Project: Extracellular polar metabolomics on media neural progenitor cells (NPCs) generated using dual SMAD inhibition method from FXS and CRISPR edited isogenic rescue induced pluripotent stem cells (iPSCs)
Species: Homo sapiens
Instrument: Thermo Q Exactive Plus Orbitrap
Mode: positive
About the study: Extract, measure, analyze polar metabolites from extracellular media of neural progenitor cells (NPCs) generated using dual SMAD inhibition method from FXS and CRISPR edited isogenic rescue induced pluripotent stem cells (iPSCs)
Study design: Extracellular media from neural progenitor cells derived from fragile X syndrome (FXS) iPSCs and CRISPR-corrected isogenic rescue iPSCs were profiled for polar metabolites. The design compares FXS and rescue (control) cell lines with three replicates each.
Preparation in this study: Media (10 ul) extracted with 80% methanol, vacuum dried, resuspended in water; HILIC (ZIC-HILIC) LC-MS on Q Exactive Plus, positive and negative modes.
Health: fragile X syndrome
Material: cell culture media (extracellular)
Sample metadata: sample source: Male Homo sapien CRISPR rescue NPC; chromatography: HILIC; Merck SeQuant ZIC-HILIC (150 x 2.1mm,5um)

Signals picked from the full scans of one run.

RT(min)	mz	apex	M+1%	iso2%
0.19	73.077	8.1e5	-	-
0.43	127.123	4.4e6	-	-
0.43	168.069	3.8e6	-	-
0.80	130.159	1.4e7	9	-
0.80	136.062	1.0e7	-	-
0.96	88.076	4.3e6	-	-
1.13	105.102	2.8e6	-	-
1.23	104.107	4.9e6	-	-
1.23	88.076	4.6e6	-	-
1.23	113.107	2.1e6	-	-
1.23	119.090	8.6e5	-	-
1.23	98.072	7.3e5	-	-
1.25	136.062	1.0e7	-	-
1.25	124.087	4.0e6	-	-
1.30	105.102	2.8e6	-	-
1.42	130.159	2.3e6	-	-
1.47	119.090	8.5e5	-	-
1.59	237.196	9.8e5	16	-
1.61	144.982	7.2e5	-	-
1.66	105.102	2.9e6	-	-
1.69	88.076	4.5e6	-	-
1.71	130.159	1.8e6	-	-
1.71	104.071	1.4e6	-	-
1.73	127.123	3.4e6	-	-
1.88	487.268	3.7e6	24	5
1.88	610.184	9.8e5	51	29
1.90	494.370	4.0e6	29	5
1.90	536.165	1.2e6	49	31
1.90	570.386	7.8e5	27	-
1.93	449.312	1.1e8	27	4
1.93	336.228	1.2e7	19	2
1.93	471.294	7.1e6	30	4
1.93	114.092	5.2e6	8	-
1.93	393.286	3.9e6	21	-
1.93	376.259	2.5e6	23	-
1.93	348.201	8.6e5	-	-
1.93	293.222	6.1e5	-	-
1.95	113.060	1.3e6	-	-
1.95	304.175	1.0e6	16	-
2.00	387.180	4.8e6	24	4
2.00	404.207	1.6e6	22	-
2.00	381.286	9.1e5	22	-
2.00	432.238	8.5e5	32	-
2.00	105.070	7.4e5	-	-
2.09	228.196	5.5e5	-	-
2.12	279.093	2.9e7	20	2
2.12	240.180	6.9e5	-	-
2.19	200.164	1.6e6	14	-
2.19	608.385	6.2e5	26	-
2.21	290.269	1.2e6	20	-
2.21	672.408	8.7e5	68	-
2.21	694.421	8.4e5	76	-
2.21	564.359	6.7e5	31	-
2.21	604.353	5.6e5	29	-
2.24	650.395	8.7e5	68	-
2.24	606.369	7.9e5	58	-
2.24	520.332	7.6e5	29	-
2.24	716.434	6.5e5	69	-
2.24	738.447	5.7e5	79	-
2.26	476.306	9.6e5	21	-
2.26	628.382	9.4e5	50	-
2.26	584.356	6.4e5	62	-
2.26	562.343	6.3e5	50	-
2.29	226.180	1.7e6	15	-
2.29	432.280	1.1e6	21	-
2.29	244.190	6.5e5	-	-
2.31	168.069	1.4e6	5	-
2.31	388.253	1.4e6	16	-
2.33	197.165	8.4e5	12	-
2.36	344.227	1.3e6	16	-
2.41	300.201	1.2e6	18	42
2.43	239.148	4.0e6	9	-
2.43	105.103	2.9e6	-	-
2.43	192.159	1.9e6	11	-
2.43	283.175	1.5e6	12	-
2.45	118.086	1.1e7	-	-
2.45	118.065	1.9e6	-	-
2.45	359.120	9.6e5	24	-
2.45	386.238	7.4e5	-	-
2.45	504.301	7.1e5	18	-
2.45	430.264	6.5e5	-	-
2.45	548.327	5.8e5	-	-
2.48	114.091	5.8e8	-	-
2.48	96.081	2.5e6	-	-
2.50	118.065	5.2e6	9	-
2.50	195.122	4.1e6	8	-
2.50	105.102	3.4e6	-	-
2.50	72.081	9.3e5	-	-
2.52	124.087	3.5e6	11	-
2.52	115.098	7.6e5	-	-
2.55	114.091	7.9e8	0	-
2.55	96.081	3.4e6	8	-
2.55	97.065	1.2e6	-	-
2.55	247.166	6.3e5	-	-
2.55	79.055	6.3e5	-	-
2.57	115.095	5.4e7	3	-
2.57	227.175	1.9e7	13	-
2.57	118.065	5.6e6	8	-
2.57	131.118	4.1e6	7	-
2.57	155.118	3.8e6	-	-
2.57	125.071	2.3e6	-	-
2.57	217.999	2.3e6	6	65
2.57	86.097	9.2e5	-	-
2.57	80.050	6.0e5	-	-
2.59	159.113	8.0e6	8	-
2.59	136.062	7.3e6	-	-
2.59	114.087	5.2e6	6	3
2.59	114.080	1.3e6	-	-
2.59	145.133	9.5e5	-	-
2.59	114.076	7.1e5	-	-
2.62	113.108	1.6e6	15	-
2.62	114.107	6.7e5	-	-
2.64	242.284	3.0e7	17	1
2.71	74.097	2.2e6	-	-
2.71	416.248	1.2e6	-	-
2.71	328.196	1.1e6	-	-
2.71	83.061	6.1e5	-	-
2.71	298.186	5.7e5	18	-
2.74	136.062	6.5e6	-	-
2.74	372.222	1.1e6	-	-
2.74	460.274	9.6e5	-	-
2.74	342.212	7.1e5	25	-
2.74	127.086	6.4e5	-	-
2.76	126.055	1.3e6	-	-
2.76	497.235	6.5e5	-	-
2.81	151.096	2.2e6	6	-
2.81	100.076	1.8e6	5	-
2.85	74.097	2.2e6	-	-
2.88	113.108	1.7e6	-	-
2.90	168.069	1.9e6	8	6
3.02	90.092	1.4e6	-	-
3.02	310.248	7.4e5	-	-
3.02	409.183	6.1e5	19	-
3.05	74.097	2.2e6	-	-
3.05	206.025	9.0e5	-	-
3.09	127.123	2.7e6	-	-
3.12	79.022	3.4e6	2	4
3.12	104.071	1.4e6	-	-
3.12	405.322	1.3e6	27	-
3.12	453.209	5.7e5	-	-
3.16	91.055	7.0e5	-	-
3.16	80.050	6.5e5	-	-
3.19	123.055	8.6e7	0	-
3.19	202.180	9.3e5	13	-
3.21	124.059	5.9e6	3	-
3.21	365.156	6.3e5	-	-
3.21	321.130	6.1e5	-	-
3.21	277.104	5.8e5	-	-
3.24	355.063	1.1e6	-	-
3.26	144.982	1.0e6	-	-
3.26	97.040	6.0e5	-	-
3.31	167.093	1.5e6	9	-
3.31	319.160	6.9e5	25	-
3.35	148.097	6.0e5	-	-
3.38	439.327	2.5e7	25	3
3.38	122.081	9.4e6	-	-
3.38	136.062	6.9e6	-	-
3.38	124.087	3.7e6	-	-
3.38	105.102	3.3e6	-	-
3.38	104.071	1.6e6	-	-
3.38	91.055	1.0e6	-	-
3.38	115.087	7.3e5	-	-
3.40	178.122	4.7e7	12	1
3.42	74.097	2.6e6	-	-
3.45	144.982	7.8e6	4	45
3.45	233.914	1.0e6	-	-
3.45	235.913	8.6e5	-	-
3.49	136.062	6.4e6	-	-
3.49	131.118	4.5e6	7	-
3.49	130.086	1.7e6	-	-
3.57	104.107	2.7e6	-	-
3.59	157.170	5.8e5	-	-
3.64	134.060	1.3e6	-	-
3.69	139.050	1.5e6	9	-
3.71	121.040	2.8e6	7	-
3.71	72.081	8.5e5	-	-
3.71	102.128	6.1e5	-	-
3.73	170.081	9.6e7	9	1
3.73	152.070	1.5e7	8	-
3.73	134.060	2.6e6	10	-
3.73	140.118	7.6e5	-	-
3.76	74.097	2.6e6	-	-
3.76	146.027	7.4e5	-	-
3.76	124.076	7.1e5	-	-
3.78	170.087	5.5e5	-	-
3.85	168.065	1.0e6	-	-
3.90	150.055	1.1e6	9	-
3.90	138.102	1.0e6	-	-
3.90	73.077	7.5e5	-	-
3.90	98.072	6.5e5	-	-
3.92	104.107	3.1e6	-	-
3.92	127.123	3.0e6	-	-
3.92	145.133	1.2e6	8	-
3.92	112.087	7.6e5	-	-
4.02	114.092	2.1e7	-	-
4.02	449.312	3.0e6	-	-
4.02	279.093	1.3e6	-	-
4.02	166.097	8.1e5	-	-
4.09	104.071	1.4e6	-	-
4.12	150.112	5.5e6	5	-
